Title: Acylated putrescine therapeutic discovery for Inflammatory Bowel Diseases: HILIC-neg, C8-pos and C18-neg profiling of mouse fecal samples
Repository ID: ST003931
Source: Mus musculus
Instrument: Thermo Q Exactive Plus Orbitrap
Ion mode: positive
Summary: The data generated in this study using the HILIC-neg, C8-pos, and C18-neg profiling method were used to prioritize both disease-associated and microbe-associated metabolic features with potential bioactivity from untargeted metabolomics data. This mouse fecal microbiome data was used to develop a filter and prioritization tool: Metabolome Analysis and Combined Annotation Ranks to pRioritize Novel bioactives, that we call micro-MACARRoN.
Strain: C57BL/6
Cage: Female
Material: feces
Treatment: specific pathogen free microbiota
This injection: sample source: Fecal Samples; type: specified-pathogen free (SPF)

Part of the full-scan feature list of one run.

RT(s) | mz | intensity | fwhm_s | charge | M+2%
599 | 607.566 | 3.3e6 | 4 | 1 | 11
600 | 647.559 | 7.0e6 | 6 | 1 | 11
601 | 642.604 | 5.2e6 | 6 | 1 | 10
603 | 629.549 | 3.2e6 | 5 | 1 | -
606 | 758.222 | 3.3e6 | 3 | 1 | 55
609 | 522.525 | 3.1e6 | 4 | 1 | 8
613 | 837.659 | 2.2e6 | 4 | - | -
613 | 567.457 | 2.0e6 | 3 | 1 | -
614 | 510.525 | 2.1e6 | 4 | 1 | 7
615 | 548.541 | 8.1e6 | 5 | 1 | 8
615 | 553.496 | 2.8e6 | 5 | 1 | -
617 | 650.645 | 6.3e6 | 4 | 1 | -
617 | 672.627 | 2.1e6 | 4 | 1 | -
617 | 696.687 | 1.9e6 | 4 | 1 | -
618 | 652.660 | 2.3e6 | 6 | 1 | 11
619 | 744.593 | 3.5e6 | 4 | 1 | 14
619 | 749.548 | 2.0e6 | 4 | 1 | 15
628 | 562.535 | 9.9e6 | 4 | - | -
628 | 545.509 | 2.7e6 | 6 | 1 | 8
628 | 814.671 | 1.1e7 | 4 | 1 | 20
628 | 563.538 | 4.3e6 | 4 | - | -
629 | 819.626 | 8.4e6 | 4 | 1 | 17
629 | 1022.764 | 2.2e6 | 5 | 1 | -
634 | 550.556 | 3.9e6 | 5 | 1 | 9
636 | 802.726 | 8.4e6 | 4 | 1 | 14
636 | 780.745 | 7.8e6 | 4 | 1 | 16
639 | 680.692 | 3.2e6 | 4 | 1 | 13
639 | 1036.780 | 2.5e6 | 5 | 1 | 22
645 | 794.760 | 8.0e6 | 4 | 1 | 16
645 | 816.742 | 8.3e6 | 5 | 1 | 16
646 | 812.655 | 4.6e6 | 4 | 1 | 18
646 | 817.611 | 3.3e6 | 4 | 1 | 19
661 | 812.655 | 7.7e7 | 4 | 1 | 18
661 | 817.610 | 2.5e7 | 5 | 1 | 19
661 | 795.629 | 1.5e7 | 4 | 1 | 19
662 | 826.670 | 9.9e6 | 5 | 1 | 19
662 | 833.584 | 2.4e6 | 5 | - | -
663 | 892.739 | 2.2e6 | 4 | 1 | 24
672 | 360.324 | 2.7e6 | 25 | - | -
676 | 894.755 | 2.1e7 | 3 | 1 | 21
676 | 899.710 | 1.0e7 | 4 | 1 | 21
676 | 908.770 | 2.5e6 | 3 | 1 | 20
684 | 870.755 | 1.5e7 | 3 | 1 | 20
684 | 875.710 | 7.3e6 | 4 | 1 | 19
685 | 771.605 | 2.2e6 | 3 | 1 | -
685 | 766.650 | 4.1e6 | 4 | 1 | 17
689 | 896.770 | 1.0e8 | 3 | 1 | 21
689 | 901.725 | 2.3e7 | 5 | 1 | 21
689 | 910.784 | 7.6e6 | 4 | 1 | 22
690 | 917.698 | 2.8e6 | 6 | - | -
692 | 846.754 | 3.3e6 | 4 | 1 | 18
693 | 682.650 | 3.9e6 | 3 | 1 | 14
693 | 687.605 | 2.0e6 | 4 | 1 | 13
697 | 877.725 | 2.0e7 | 5 | 1 | 19
697 | 886.785 | 6.4e6 | 4 | 1 | 19
697 | 893.699 | 2.6e6 | 5 | 1 | 20
697 | 872.770 | 8.1e7 | 4 | 1 | 19
698 | 880.717 | 9.9e6 | 4 | 1 | 21
698 | 708.665 | 2.1e6 | 4 | 1 | 17
698 | 885.672 | 2.5e6 | 4 | 1 | 28
701 | 822.754 | 1.9e6 | 4 | 1 | 19
703 | 898.786 | 7.8e7 | 4 | 1 | 20
703 | 903.741 | 1.8e7 | 5 | 1 | 21
703 | 912.800 | 6.3e6 | 4 | 1 | 22
703 | 919.714 | 2.3e6 | 5 | 1 | 25
705 | 848.770 | 2.0e7 | 4 | 1 | 19
705 | 862.786 | 1.9e6 | 4 | 1 | 20
705 | 853.725 | 6.9e6 | 4 | 1 | 17
708 | 671.573 | 4.1e6 | 3 | 1 | 12
709 | 666.618 | 7.6e6 | 4 | 1 | 12
709 | 369.351 | 4.9e6 | 4 | - | -
710 | 874.786 | 4.6e7 | 4 | 1 | 19
710 | 879.741 | 1.6e7 | 5 | 1 | 20
710 | 889.804 | 2.4e6 | 4 | 1 | 9
710 | 895.714 | 2.1e6 | 5 | 1 | 22
711 | 888.801 | 3.8e6 | 4 | - | -
713 | 692.634 | 7.9e6 | 4 | 1 | -
713 | 697.589 | 4.2e6 | 3 | 1 | 14
713 | 395.367 | 2.8e6 | 4 | 1 | -
714 | 824.770 | 4.9e6 | 4 | - | -
715 | 825.773 | 2.9e6 | 4 | - | -
716 | 900.801 | 4.2e7 | 4 | 1 | 21
716 | 905.756 | 1.3e7 | 4 | 1 | 21
716 | 914.816 | 3.5e6 | 4 | 1 | 24
717 | 706.649 | 5.0e6 | 5 | 1 | -
717 | 409.383 | 4.8e6 | 5 | - | -
717 | 711.605 | 2.6e6 | 5 | 1 | -
719 | 850.786 | 8.5e6 | 4 | 1 | -
719 | 855.741 | 2.9e6 | 5 | 1 | -
720 | 680.634 | 9.8e6 | 4 | 1 | 13
720 | 383.367 | 5.8e6 | 4 | 1 | 5
720 | 685.589 | 4.7e6 | 5 | 1 | 14
721 | 926.817 | 2.5e6 | 4 | 1 | 23
722 | 852.794 | 2.1e6 | 5 | 1 | 17
725 | 876.802 | 1.7e7 | 4 | 1 | 20
725 | 881.757 | 7.0e6 | 4 | 1 | 18
726 | 369.352 | 3.6e6 | 4 | 1 | -
726 | 668.634 | 2.5e6 | 4 | 1 | 16
729 | 725.620 | 2.0e6 | 4 | 1 | 17
729 | 720.665 | 3.4e6 | 5 | 1 | 15
